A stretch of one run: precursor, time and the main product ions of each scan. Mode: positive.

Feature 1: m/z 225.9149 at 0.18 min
s (over 50%)	90.9767
m (15 to 50%)	225.9157
w (up to 15%)	55.9349	153.0969	203.9382

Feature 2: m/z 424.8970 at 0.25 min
s (over 50%)	90.9767	220.9351
m (15 to 50%)	288.9218
w (up to 15%)	54.0293	75.0234

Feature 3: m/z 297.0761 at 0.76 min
s (over 50%)	84.9599	297.0765
w (up to 15%)	75.0935	102.9707

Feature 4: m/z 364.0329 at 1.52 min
s (over 50%)	176.1048
w (up to 15%)	67.9001	69.9506	70.0656	91.8657	92.0473	110.9431	120.0418	143.8483	160.0733	175.0482	219.1102	237.9783	255.1959	275.9067	341.1083

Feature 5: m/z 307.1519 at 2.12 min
s (over 50%)	307.1517
m (15 to 50%)	60.0449
w (up to 15%)	70.0654	87.0440	110.0711	136.9327	184.2169

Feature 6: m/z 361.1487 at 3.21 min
s (over 50%)	361.1485
m (15 to 50%)	331.0089
w (up to 15%)	70.0654	91.8690	133.0375	164.1559	171.0792	178.0590	178.0841	214.1196	223.1059	242.0793	275.0999	289.0329	330.0053	332.0110	343.9858	344.1236

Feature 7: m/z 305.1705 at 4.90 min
s (over 50%)	287.1595
m (15 to 50%)	62.9822	305.1698
w (up to 15%)	56.9541	64.9781	142.0217

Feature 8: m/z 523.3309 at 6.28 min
s (over 50%)	299.1535
m (15 to 50%)	245.1421	255.1631	281.1427	317.1638	523.3314
w (up to 15%)	88.0395	141.0228	155.0106	161.0491	213.1163	227.1319	231.1279	253.1478	271.1585	273.1740	300.1573	339.2898

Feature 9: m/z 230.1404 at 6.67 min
s (over 50%)	230.1403
w (up to 15%)	62.9980	64.9778	92.0349	124.0870	137.0549	148.0870	161.0606	212.1104

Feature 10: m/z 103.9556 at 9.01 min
s (over 50%)	62.9295
w (up to 15%)	58.0657	60.0809

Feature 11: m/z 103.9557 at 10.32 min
s (over 50%)	62.9295
w (up to 15%)	55.4677	65.5981	72.6882	82.3670	82.3997	89.5785

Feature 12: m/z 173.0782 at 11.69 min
s (over 50%)	173.0794
w (up to 15%)	145.1009

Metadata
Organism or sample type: Pseudomonas psychrophila
Acquired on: Q Exactive
Preparation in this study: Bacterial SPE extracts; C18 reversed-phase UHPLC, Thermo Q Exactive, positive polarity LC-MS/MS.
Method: C18 RP, positive, Q Exactive
Title: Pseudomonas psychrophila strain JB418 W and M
